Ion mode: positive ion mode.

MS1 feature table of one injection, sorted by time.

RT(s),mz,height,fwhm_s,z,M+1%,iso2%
916,454.428,2.3e1,4,-,-,-
916,686.653,2.1e1,4,-,-,-
916,706.703,1.9e1,4,-,-,-
916,659.610,1.6e1,5,-,-,-
916,644.604,3.9e1,8,-,-,-
916,497.482,3.1e1,8,-,-,-
916,541.544,3.0e1,6,-,-,-
916,114.014,2.7e1,7,-,-,-
916,651.654,2.2e1,9,-,-,-
916,137.961,1.7e1,8,-,-,-
916,730.697,1.4e1,3,-,-,-
917,576.543,7.2e1,3,-,-,-
917,554.556,7.0e1,14,1,47,-
917,646.623,5.2e1,9,-,-,-
917,650.641,4.8e1,5,-,-,-
917,101.506,3.9e1,18,-,-,-
917,539.530,3.8e1,3,-,-,-
917,664.668,3.1e1,5,-,-,-
917,619.588,3.0e1,5,-,-,-
917,143.071,1.8e1,9,-,-,-
917,102.506,1.7e1,6,-,-,-
917,732.705,1.5e1,4,-,-,-
917,226.947,1.4e1,6,-,-,-
917,102.089,1.4e1,9,-,-,-
917,186.978,6.3e1,27,-,-,-
917,568.570,5.7e1,23,-,-,-
917,616.563,4.8e1,4,-,-,-
917,630.592,3.9e1,4,-,-,-
917,670.614,2.9e1,4,-,-,-
917,117.959,2.7e1,9,-,-,-
917,125.970,1.8e1,6,-,-,-
918,590.556,6.8e1,8,-,-,-
918,496.479,6.6e1,27,-,-,-
918,540.543,6.2e1,14,-,-,-
918,622.611,6.1e1,3,-,-,-
918,563.528,3.9e1,7,-,-,-
918,567.550,3.8e1,3,-,-,-
918,468.444,3.4e1,6,-,-,-
918,504.449,3.2e1,18,-,-,-
918,663.647,3.0e1,8,-,-,-
918,468.454,4.2e1,9,-,-,-
918,649.629,3.7e1,9,-,-,-
918,509.488,3.3e1,9,-,-,-
918,521.484,2.8e1,6,-,-,-
918,456.453,2.2e1,10,-,-,-
918,464.423,1.6e1,4,-,-,-
919,492.445,5.2e1,10,-,-,-
919,518.466,3.8e1,8,-,-,-
919,157.078,2.9e1,3,-,-,-
919,527.533,2.4e1,6,-,-,-
919,158.963,1.7e1,3,-,-,-
919,646.612,4.8e1,2,-,-,-
919,660.630,4.3e1,4,-,-,-
919,143.065,1.9e1,6,-,-,-
919,224.994,1.1e1,5,-,-,-
920,507.261,6.9e1,33,-,-,-
920,624.627,6.7e1,11,-,-,-
920,636.626,5.9e1,16,-,-,-
920,559.128,3.3e1,4,-,-,-
920,631.591,2.4e1,7,-,-,-
920,533.486,2.2e1,7,-,-,-
920,101.964,2.1e1,17,-,-,-
920,694.676,2.0e1,6,-,-,-
920,514.526,2.7e1,6,-,-,-
920,284.909,2.0e1,5,-,-,-
920,154.965,1.4e1,5,-,-,-
920,244.886,1.3e1,5,-,-,-
921,511.499,4.1e1,12,-,-,-
921,672.629,3.9e1,10,-,-,-
921,547.490,3.0e1,9,-,-,-
921,529.244,2.3e1,8,-,-,-
921,124.963,1.6e1,5,-,-,-
921,427.296,6.9e1,7,-,-,-
921,506.250,4.7e1,3,-,-,-
921,497.477,3.4e1,4,-,-,-
921,471.329,3.0e1,7,-,-,-
921,611.624,2.4e1,7,-,-,-
921,453.771,2.2e1,9,-,-,-
921,483.457,1.6e1,9,-,-,-
922,592.571,7.3e1,15,-,-,-
922,508.475,6.8e1,7,1,48,-
922,494.466,5.3e1,27,-,-,-
922,563.538,4.3e1,4,-,-,-
922,518.456,4.0e1,5,-,-,-
922,533.471,2.5e1,6,-,-,-
922,494.801,1.6e1,5,-,-,-
922,183.959,1.5e1,3,-,-,-
922,717.682,1.3e1,5,-,-,-
922,546.502,5.5e1,6,-,-,-
922,672.640,4.2e1,5,-,-,-
922,313.261,2.9e1,5,-,-,-
922,639.640,2.4e1,5,-,-,-
922,585.511,2.0e1,4,-,-,-
923,588.535,6.9e1,4,-,-,-
923,624.641,4.6e1,6,-,-,-
923,686.655,4.1e1,4,-,-,-
923,535.494,3.9e1,4,-,-,-
923,527.524,3.2e1,10,-,-,-
923,478.437,2.2e1,3,-,-,-
923,226.949,1.9e1,5,-,-,-
923,493.450,1.6e1,7,-,-,-
923,724.661,1.5e1,6,-,-,-
923,125.967,1.1e1,5,-,-,-
923,440.416,1.6e1,5,-,-,-
923,728.677,1.6e1,4,-,-,-
923,740.700,1.3e1,5,-,-,-
924,646.621,5.4e1,5,-,-,-
924,549.513,4.0e1,8,-,-,-
924,508.482,6.8e1,5,-,-,-
924,579.564,4.5e1,10,-,-,-
924,647.614,4.0e1,9,-,-,-
924,525.508,3.9e1,10,-,-,-
924,589.537,3.7e1,9,-,-,-
924,637.631,3.6e1,3,-,-,-
924,544.469,3.4e1,3,-,-,-
924,704.693,3.0e1,8,-,-,-
924,110.017,2.6e1,4,-,-,-
924,670.613,2.5e1,4,-,-,-
924,452.405,1.7e1,6,-,-,-
924,109.518,1.0e1,4,-,-,-
925,506.462,5.4e1,22,-,-,-
925,532.477,5.1e1,7,-,-,-
925,572.506,5.0e1,4,-,-,-
925,567.555,4.6e1,4,-,-,-
925,621.602,4.3e1,5,-,-,-
925,570.574,3.4e1,5,-,-,-
925,659.612,2.5e1,4,-,-,-
925,454.787,1.0e1,3,-,-,-
925,648.626,6.7e1,6,-,-,-
925,678.671,4.5e1,23,-,-,-
925,115.967,4.3e1,4,-,-,-
925,492.454,3.5e1,5,-,-,-
925,663.658,3.5e1,13,-,-,-
925,601.551,3.0e1,5,-,-,-
925,631.584,2.5e1,5,-,-,-
925,464.409,2.2e1,8,-,-,-
925,486.500,1.9e1,6,-,-,-
926,482.468,5.0e1,7,-,-,-
926,518.468,3.9e1,5,-,-,-
926,615.570,2.8e1,5,-,-,-
926,645.615,2.6e1,5,-,-,-
926,687.653,2.2e1,5,-,-,-
926,577.538,6.2e1,6,-,-,-
926,537.514,4.6e1,10,-,-,-
926,609.600,3.9e1,3,-,-,-
926,570.589,3.7e1,5,-,-,-
926,684.638,3.0e1,4,-,-,-
926,486.491,2.2e1,5,-,-,-
926,559.504,2.0e1,3,-,-,-
926,114.014,2.0e1,16,-,-,-
927,646.610,7.0e1,5,-,-,-
927,494.459,6.1e1,4,-,-,-
927,186.980,6.0e1,17,-,-,-
927,480.452,4.1e1,10,1,48,-
927,619.590,3.6e1,5,-,-,-
927,514.525,3.6e1,9,-,-,-
927,478.431,2.4e1,4,-,-,-
927,101.965,1.3e1,7,-,-,-
927,137.967,1.1e1,5,-,-,-
927,447.244,4.9e1,8,-,-,-
927,652.652,4.3e1,7,-,-,-
927,527.230,4.1e1,7,-,-,-
927,661.642,3.4e1,6,-,-,-
928,690.678,4.0e1,9,-,-,-
928,468.449,3.7e1,13,-,-,-
928,629.566,3.3e1,7,-,-,-
928,521.484,2.8e1,3,-,-,-
928,103.954,2.5e1,4,-,-,-
928,478.439,2.4e1,4,-,-,-
928,117.955,1.8e1,12,-,-,-
928,502.424,1.6e1,3,-,-,-
928,581.576,5.2e1,19,-,-,-
928,539.520,4.5e1,7,-,-,-
928,383.276,4.5e1,13,-,-,-
928,706.697,3.3e1,7,-,-,-
928,670.614,3.3e1,4,-,-,-
928,513.525,2.3e1,5,-,-,-
928,696.621,1.6e1,4,-,-,-
928,494.801,1.2e1,3,-,-,-
929,551.529,4.9e1,21,-,-,-
929,633.610,3.6e1,2,-,-,-
929,523.502,3.4e1,5,-,-,-
929,672.625,3.3e1,5,-,-,-
929,124.961,1.5e1,5,-,-,-
930,549.506,5.3e1,4,-,-,-
930,674.638,5.2e1,11,-,-,-
930,579.555,5.0e1,7,-,-,-
930,645.594,3.7e1,6,-,-,-
930,688.656,3.6e1,6,-,-,-
930,623.613,3.6e1,4,-,-,-
930,541.197,1.6e1,6,-,-,-
930,648.639,6.5e1,8,1,45,-
930,157.084,5.3e1,6,-,-,-
930,597.591,4.1e1,5,-,-,-
930,484.485,3.9e1,4,-,-,-
930,643.569,2.9e1,3,-,-,-
930,507.468,2.5e1,3,-,-,-
930,529.242,2.2e1,8,-,-,-
930,713.673,1.4e1,6,-,-,-
930,487.489,1.3e1,7,-,-,-
930,428.411,1.0e1,6,-,-,-
931,582.582,7.1e1,10,-,-,-
931,541.550,4.1e1,6,-,-,-
931,700.664,3.3e1,6,-,-,-
931,142.990,3.2e1,4,-,-,-
931,471.332,3.0e1,6,-,-,-
931,702.680,2.9e1,7,-,-,-
931,718.701,2.7e1,6,-,-,-
931,583.598,2.6e1,4,-,-,-
931,311.256,1.3e1,6,-,-,-
931,586.529,5.6e1,11,-,-,-
931,527.534,3.2e1,5,-,-,-
931,691.673,2.9e1,10,-,-,-
931,493.453,1.9e1,4,-,-,-
931,117.959,1.7e1,9,-,-,-
932,624.631,5.7e1,6,-,-,-
932,556.565,4.0e1,3,-,-,-
932,561.525,3.7e1,4,-,-,-
932,611.622,3.4e1,4,-,-,-
932,476.406,1.4e1,4,-,-,-
932,482.462,5.8e1,4,-,-,-
932,551.523,5.6e1,3,-,-,-
932,666.685,3.9e1,5,-,-,-
932,633.599,3.9e1,6,-,-,-
932,447.241,2.7e1,8,-,-,-
932,143.065,2.5e1,13,-,-,-
932,245.876,2.0e1,6,-,-,-
932,458.345,1.2e1,4,-,-,-
933,659.627,3.1e1,4,-,-,-
933,714.673,3.1e1,5,-,-,-
933,492.457,3.1e1,5,-,-,-
933,601.546,3.0e1,14,-,-,-
933,158.959,1.7e1,5,-,-,-
933,556.466,1.4e1,4,-,-,-
933,569.563,3.2e1,4,-,-,-
933,456.454,2.7e1,5,-,-,-
934,648.626,6.8e1,4,-,-,-
934,616.567,6.5e1,4,-,-,-
934,532.471,5.3e1,7,-,-,-
934,563.532,5.1e1,6,-,-,-
934,525.510,4.1e1,5,-,-,-
934,504.446,2.6e1,2,-,-,-
934,740.690,1.6e1,4,-,-,-
934,101.962,1.6e1,5,-,-,-
934,448.248,1.2e1,6,-,-,-
934,644.608,5.9e1,15,-,-,-
934,589.547,4.8e1,12,-,-,-
934,537.516,4.7e1,11,-,-,-
934,642.588,4.1e1,4,-,-,-
934,518.463,3.9e1,4,-,-,-
934,146.980,3.3e1,6,-,-,-
934,656.601,3.3e1,2,-,-,-
934,587.523,2.9e1,6,-,-,-
934,673.646,2.9e1,5,-,-,-
934,113.513,1.8e1,5,-,-,-
934,669.619,1.8e1,5,-,-,-
934,100.958,1.5e1,9,-,-,-
934,136.020,1.4e1,4,-,-,-
934,137.966,1.3e1,4,-,-,-
934,719.677,1.3e1,5,-,-,-
935,616.573,6.8e1,10,-,-,-
935,672.630,4.3e1,2,-,-,-
935,702.671,3.7e1,4,-,-,-
935,547.499,3.2e1,4,-,-,-
935,486.489,2.7e1,3,-,-,-
935,530.467,2.7e1,8,-,-,-
935,508.264,2.3e1,14,-,-,-
935,483.462,2.2e1,6,-,-,-
935,565.545,6.5e1,16,-,-,-
935,649.628,4.9e1,9,-,-,-
935,243.885,3.5e1,4,-,-,-
935,413.270,3.3e1,5,-,-,-
935,521.488,3.1e1,6,-,-,-
935,165.988,3.0e1,12,-,-,-
935,675.646,2.8e1,7,-,-,-
935,598.618,2.6e1,4,-,-,-
935,720.698,2.3e1,6,-,-,-
936,624.614,6.7e1,5,-,-,-
936,496.483,5.7e1,4,-,-,-
936,567.559,5.0e1,4,-,-,-
936,484.485,4.8e1,4,-,-,-
936,558.496,4.6e1,18,-,-,-
936,157.081,4.3e1,7,-,-,-
936,645.602,3.8e1,3,-,-,-
936,699.658,2.2e1,4,-,-,-
936,452.426,1.7e1,8,-,-,-
937,546.497,7.3e1,6,-,-,-
937,600.542,5.9e1,21,-,-,-
937,638.632,5.4e1,6,1,49,-
937,494.455,4.4e1,6,-,-,-
937,523.496,3.9e1,7,-,-,-
937,527.237,3.7e1,5,-,-,-
937,627.571,2.9e1,3,-,-,-
937,101.507,2.8e1,8,-,-,-
937,709.653,2.1e1,5,-,-,-
937,742.716,1.5e1,5,-,-,-
937,621.609,5.2e1,8,-,-,-
937,658.621,5.1e1,8,-,-,-
937,652.664,4.9e1,9,-,-,-
937,541.543,4.5e1,10,-,-,-
937,704.693,4.2e1,6,-,-,-
937,611.609,3.5e1,6,-,-,-
937,561.515,3.4e1,11,-,-,-
937,158.963,2.8e1,6,-,-,-
937,613.640,2.0e1,3,-,-,-
938,642.581,5.1e1,7,-,-,-
938,635.614,4.8e1,9,-,-,-
938,480.449,3.9e1,6,-,-,-
938,506.247,3.3e1,5,-,-,-
938,615.548,3.3e1,3,-,-,-
938,625.606,3.0e1,6,-,-,-
938,573.509,2.3e1,3,-,-,-
938,103.957,2.3e1,8,-,-,-
938,605.563,4.9e1,4,-,-,-
938,549.518,4.5e1,3,-,-,-
938,584.601,3.6e1,8,-,-,-
938,720.717,2.9e1,11,-,-,-
938,626.541,2.7e1,8,-,-,-
938,399.299,2.2e1,4,-,-,-
938,545.476,1.7e1,5,-,-,-
939,638.649,7.0e1,5,-,-,-
939,664.662,5.7e1,19,-,-,-
939,186.975,3.6e1,4,-,-,-
939,703.674,2.7e1,4,-,-,-
939,481.445,1.7e1,7,-,-,-
939,630.586,6.7e1,10,-,-,-
939,579.555,6.2e1,10,-,-,-
939,686.636,4.2e1,6,-,-,-
939,708.730,2.9e1,5,-,-,-
939,101.504,2.6e1,4,-,-,-
939,507.472,2.4e1,7,-,-,-
939,186.144,1.7e1,7,-,-,-
940,339.340,6.5e1,8,-,-,-
940,591.562,6.2e1,7,-,-,-
940,546.491,6.2e1,18,-,-,-
940,577.544,5.5e1,12,-,-,-
940,614.557,5.5e1,7,-,-,-
940,623.613,5.2e1,5,-,-,-
940,649.638,4.5e1,10,-,-,-
940,528.534,3.7e1,4,-,-,-
940,611.625,3.5e1,3,-,-,-
940,466.424,3.2e1,5,-,-,-
940,509.483,3.0e1,3,-,-,-
940,710.649,2.3e1,4,-,-,-
940,157.079,4.6e1,6,-,-,-
940,698.663,3.8e1,3,-,-,-
940,716.686,2.6e1,6,-,-,-
941,482.464,5.9e1,14,-,-,-
941,498.497,5.9e1,20,-,-,-
941,617.567,4.4e1,15,-,-,-
941,706.703,2.8e1,3,-,-,-
941,165.991,2.3e1,12,-,-,-
941,506.261,1.9e1,5,-,-,-
941,472.489,1.9e1,5,-,-,-
941,476.422,1.6e1,3,-,-,-
941,183.964,1.1e1,6,-,-,-
941,595.594,5.4e1,12,-,-,-
941,506.455,4.1e1,5,-,-,-
942,628.570,5.0e1,17,-,-,-
942,607.594,4.9e1,15,-,-,-
942,535.496,4.5e1,11,-,-,-
942,690.688,4.4e1,8,-,-,-
942,587.528,3.7e1,4,-,-,-
942,527.516,3.6e1,4,-,-,-
942,514.527,3.2e1,5,-,-,-
942,138.971,2.1e1,4,-,-,-
942,617.414,1.5e1,5,-,-,-
942,662.642,6.4e1,6,-,-,-
942,603.554,5.1e1,13,-,-,-
942,670.611,4.6e1,6,-,-,-
942,647.623,4.2e1,6,-,-,-
942,675.649,4.0e1,3,-,-,-
942,645.604,3.7e1,5,-,-,-
942,500.515,3.0e1,9,-,-,-
942,729.700,1.5e1,4,-,-,-
942,715.678,1.4e1,3,-,-,-
943,551.525,5.4e1,8,-,-,-
943,702.682,4.3e1,13,-,-,-
943,639.657,3.4e1,4,-,-,-
943,504.452,2.8e1,8,-,-,-
943,507.480,2.2e1,4,-,-,-
943,707.716,2.1e1,3,-,-,-
943,566.876,1.2e1,7,-,-,-
943,581.572,5.9e1,11,-,-,-
943,546.501,5.6e1,3,-,-,-
943,704.687,4.1e1,11,1,59,-
943,665.673,3.3e1,5,-,-,-
943,223.989,3.2e1,8,-,-,-
943,509.479,3.0e1,3,-,-,-
943,734.734,2.0e1,5,-,-,-
944,646.623,7.0e1,7,-,-,-
944,644.597,6.9e1,16,1,59,-
944,496.476,6.6e1,17,-,-,-
944,572.509,5.3e1,8,-,-,-
944,631.580,4.5e1,3,-,-,-
944,528.535,3.7e1,4,-,-,-
944,450.396,1.5e1,10,-,-,-
944,114.014,1.3e1,7,-,-,-
944,532.476,5.8e1,20,-,-,-
944,539.517,5.6e1,5,-,-,-
